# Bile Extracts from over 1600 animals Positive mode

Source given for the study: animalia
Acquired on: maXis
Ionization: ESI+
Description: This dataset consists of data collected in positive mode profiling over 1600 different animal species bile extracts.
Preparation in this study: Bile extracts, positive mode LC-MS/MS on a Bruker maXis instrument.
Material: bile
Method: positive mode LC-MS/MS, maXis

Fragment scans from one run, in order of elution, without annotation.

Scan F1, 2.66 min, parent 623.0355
623.033	93
558.019	31
540.006	100
477.989	38
475.994	26
455.988	22
415.973	16
413.980	14
393.970	22
331.954	11

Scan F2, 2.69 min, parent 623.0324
623.032	87
558.017	38
541.005	10
540.005	100
477.990	44
475.997	26
455.990	23
415.973	15
413.976	18
393.970	24

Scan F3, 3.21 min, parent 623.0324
623.031	100
558.015	34
541.007	14
540.006	99
477.989	38
475.993	25
455.983	21
415.974	18
393.969	17
331.957	14

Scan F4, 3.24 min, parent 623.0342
623.034	91
558.021	33
540.004	100
477.989	43
475.996	23
455.984	22
415.968	13
413.976	16
393.972	25
331.955	12

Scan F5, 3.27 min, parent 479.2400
479.237	80
355.233	17
354.226	84
193.124	100
175.113	16
165.132	26
147.119	65
144.102	14
126.026	38
123.120	39

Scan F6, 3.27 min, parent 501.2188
501.226	29
442.145	35
372.142	20
340.118	36
317.133	33
316.149	9
232.130	8
148.007	100
147.974	8
144.107	9

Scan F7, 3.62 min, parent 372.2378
372.234	46
267.159	18
194.127	9
193.124	28
175.115	26
165.133	49
148.120	8
147.121	74
144.104	22
123.120	100

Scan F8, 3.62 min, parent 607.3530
607.356	100
591.358	4
591.308	3
590.346	13
589.337	49
589.229	3
588.231	4
572.329	3
571.326	11
255.209	6

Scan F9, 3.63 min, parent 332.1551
301.110	7
283.107	9
256.117	11
255.114	100
241.098	9
240.088	18
227.118	29
227.079	10
213.105	7
212.102	10

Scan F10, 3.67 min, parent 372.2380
267.162	27
267.142	13
211.135	12
193.122	38
175.108	10
165.131	37
148.124	10
147.120	96
144.102	34
123.121	100

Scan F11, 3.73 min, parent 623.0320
623.033	84
558.016	36
541.006	13
540.006	100
477.989	36
475.993	24
455.989	20
415.971	16
413.975	14
393.970	21

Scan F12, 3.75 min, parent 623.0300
623.032	82
558.020	35
540.006	100
477.989	39
475.993	25
455.985	23
415.970	18
413.978	17
393.969	23
331.955	16

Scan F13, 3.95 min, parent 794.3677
662.325	3
492.266	3
491.265	8
490.259	21
383.256	7
366.247	3
365.246	12
337.250	3
138.049	8
137.049	100

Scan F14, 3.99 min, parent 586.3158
570.241	24
478.261	35
389.269	18
371.256	19
365.246	27
353.250	64
256.205	18
255.213	100
215.182	20
126.026	26

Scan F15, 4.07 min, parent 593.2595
588.250	16
572.237	10
571.246	40
570.233	100
553.239	17
553.199	10
552.236	22
535.224	10
534.217	25
498.193	8

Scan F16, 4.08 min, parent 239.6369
227.182	12
211.151	14
209.133	12
173.134	15
169.108	12
159.120	20
157.105	15
145.106	22
131.088	11
126.026	100

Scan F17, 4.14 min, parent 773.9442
517.301	12
516.297	39
499.290	7
498.287	25
480.276	18
464.269	9
463.269	31
462.266	100
337.252	24
208.065	20

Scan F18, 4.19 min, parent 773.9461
517.300	13
516.298	41
499.290	8
498.287	23
480.278	16
464.267	8
463.269	29
462.266	100
337.252	24
208.066	21

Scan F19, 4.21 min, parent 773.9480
517.302	13
516.298	41
499.291	7
498.287	23
480.276	16
464.267	9
463.269	30
462.266	100
337.252	26
208.065	22

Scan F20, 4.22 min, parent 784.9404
539.283	28
538.280	100
520.271	19
516.303	35
498.289	21
480.280	14
463.272	25
462.266	91
337.253	20
208.066	21

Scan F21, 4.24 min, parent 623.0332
623.032	100
558.017	34
540.004	92
477.988	38
475.993	21
455.988	17
415.971	15
413.974	16
393.973	22
331.954	12

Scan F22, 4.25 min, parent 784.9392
539.282	31
538.281	100
520.271	14
516.300	29
498.288	21
480.276	15
463.269	26
462.265	82
337.253	21
208.065	18

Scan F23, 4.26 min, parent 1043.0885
1032.599	14
1031.598	20
539.283	27
538.281	100
517.301	25
516.299	67
498.287	25
480.278	12
463.271	11
462.267	40

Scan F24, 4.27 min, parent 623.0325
623.031	95
558.016	31
541.008	14
540.006	100
477.988	40
475.996	23
455.987	20
415.971	14
413.979	14
393.969	22

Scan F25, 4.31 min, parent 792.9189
538.279	12
517.304	10
516.301	22
500.215	15
498.290	12
480.280	10
463.269	28
462.267	100
337.251	31
208.064	25

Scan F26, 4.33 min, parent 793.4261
538.279	16
517.307	8
516.298	23
500.213	13
498.284	18
480.280	15
463.273	31
462.266	100
337.251	34
208.065	27

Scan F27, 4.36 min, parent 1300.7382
1054.603	18
1053.580	19
1033.596	21
1032.602	36
1031.597	44
538.275	45
517.305	20
516.297	100
498.287	32
462.272	28

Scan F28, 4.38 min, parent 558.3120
353.242	11
311.239	14
283.241	12
256.218	20
255.212	100
253.192	12
213.168	10
208.067	15
161.134	9
138.024	15

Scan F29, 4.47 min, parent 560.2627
560.261	100
524.232	10
256.216	11
255.210	38
253.188	10
208.066	14
160.126	9
159.117	10
145.103	9
138.026	11

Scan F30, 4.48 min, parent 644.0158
574.256	12
573.249	18
572.259	100
571.211	7
555.247	15
554.247	32
554.167	7
552.232	7
536.236	8
255.206	12

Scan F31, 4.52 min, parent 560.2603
560.266	100
558.245	12
558.141	8
524.223	10
522.219	8
255.219	20
253.187	11
213.173	9
185.136	11
138.021	10

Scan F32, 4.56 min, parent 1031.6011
517.307	15
516.302	39
516.187	10
499.275	10
498.295	29
480.273	15
464.263	13
463.276	28
462.266	100
337.255	19

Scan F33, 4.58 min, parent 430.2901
430.289	100
378.267	4
296.211	5
295.201	13
254.206	4
197.139	4
181.103	4
147.122	5
145.104	4
109.100	4

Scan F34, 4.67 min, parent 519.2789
504.267	19
502.232	51
486.264	100
465.283	25
464.278	76
339.267	18
208.065	40
201.165	14
148.006	58
126.024	15

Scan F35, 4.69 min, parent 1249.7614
1001.593	13
1000.612	21
999.616	36
502.299	7
501.298	13
500.306	43
483.292	21
482.289	77
465.292	24
464.283	100

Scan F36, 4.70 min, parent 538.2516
538.253	100
521.248	7
520.239	25
503.223	3
502.222	9
457.334	3
399.323	3
255.203	4
159.122	4
148.004	9

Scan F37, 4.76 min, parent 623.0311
623.032	92
558.018	33
540.006	100
477.990	37
475.992	22
455.987	22
415.972	13
413.979	14
393.971	23
331.954	15

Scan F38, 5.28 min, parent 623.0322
623.031	73
558.020	36
540.008	100
477.989	44
475.994	24
455.989	28
415.971	13
413.977	17
393.970	23
331.956	15

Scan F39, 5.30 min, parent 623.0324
623.033	82
558.018	37
540.007	100
477.990	37
475.996	21
455.991	21
415.970	17
413.976	14
393.972	27
331.954	13

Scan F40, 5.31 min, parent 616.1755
616.178	100
614.187	6
559.155	4
558.168	21
558.112	5
557.158	54
555.177	4
500.182	2
498.152	2
365.321	3

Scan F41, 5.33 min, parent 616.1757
616.174	100
614.185	4
561.284	3
559.159	3
558.167	17
557.163	51
557.062	5
555.258	3
555.165	5
543.148	3

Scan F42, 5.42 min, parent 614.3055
591.285	25
574.272	35
573.273	100
571.247	35
569.249	29
558.158	25
557.153	67
555.271	46
555.118	20
365.315	27

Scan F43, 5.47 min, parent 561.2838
528.312	24
506.329	14
506.298	7
504.308	8
442.346	8
441.341	15
441.299	10
148.007	31
144.932	7
142.943	100

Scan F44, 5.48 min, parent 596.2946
591.294	14
575.276	17
574.275	31
573.275	100
572.260	13
557.278	10
556.271	14
555.262	46
537.260	9
365.324	13

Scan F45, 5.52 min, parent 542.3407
507.333	8
506.327	22
441.332	7
381.320	7
215.181	6
185.081	6
184.075	100
126.026	5
125.002	7
104.111	18

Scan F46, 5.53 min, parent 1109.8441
748.555	7
747.555	13
427.298	2
426.297	7
405.286	4
404.285	25
403.280	100
387.273	2
386.272	17
385.270	64

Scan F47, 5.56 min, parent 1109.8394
748.552	4
747.545	12
426.296	6
405.285	4
404.284	22
403.281	100
403.193	4
403.140	3
386.276	15
385.270	65

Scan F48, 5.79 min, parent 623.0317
623.032	91
558.019	38
540.004	100
477.991	43
475.992	26
455.987	23
415.970	14
413.978	17
393.973	27
351.958	14

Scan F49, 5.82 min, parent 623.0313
623.032	96
558.018	37
540.006	100
477.991	43
475.988	21
455.987	29
415.976	16
413.970	13
393.969	29
331.954	15

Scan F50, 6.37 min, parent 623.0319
623.032	100
558.018	37
541.014	15
540.005	100
477.987	43
475.992	25
455.988	19
415.973	19
413.972	14
393.971	28

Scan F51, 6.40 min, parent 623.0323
623.035	100
558.012	32
541.014	16
540.004	99
477.989	40
475.997	20
455.985	25
415.968	17
413.974	16
393.971	25

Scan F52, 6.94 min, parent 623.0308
623.031	87
558.017	32
540.003	100
477.986	49
475.995	27
455.986	21
415.972	18
413.978	21
393.969	29
331.955	18

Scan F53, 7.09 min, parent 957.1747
493.081	11
492.066	10
491.082	78
490.087	27
489.084	100
299.119	20
246.996	6
245.012	12
149.024	7
146.981	7

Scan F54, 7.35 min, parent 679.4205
679.415	100
677.417	6
622.057	4
227.143	5
184.077	9
184.063	9

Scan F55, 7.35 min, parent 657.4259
528.308	15
527.294	14
472.244	8
415.173	22
324.194	21
323.184	61
267.124	100
259.153	12
219.172	13
163.110	16

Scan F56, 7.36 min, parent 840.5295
783.586	9
782.576	24
782.512	12
723.492	21
600.503	8
599.509	26
577.517	14
185.081	10
184.075	100
146.985	37

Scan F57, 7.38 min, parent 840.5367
783.567	20
782.567	26
782.512	6
724.503	8
723.471	9
599.489	8
577.479	6
185.076	22
184.076	100
146.985	32

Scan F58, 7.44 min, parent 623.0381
623.033	86
558.018	38
541.000	13
540.006	100
477.992	42
475.997	21
455.981	17
415.973	23
413.977	20
393.975	27

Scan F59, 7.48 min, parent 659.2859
659.287	100
582.209	3
483.370	2
357.206	3
340.312	3
340.228	3
339.217	3
331.207	5
200.960	3
184.074	2

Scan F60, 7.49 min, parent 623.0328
623.027	82
558.015	29
541.017	17
540.004	100
477.988	43
475.988	22
455.988	22
415.970	16
393.970	19
331.954	18
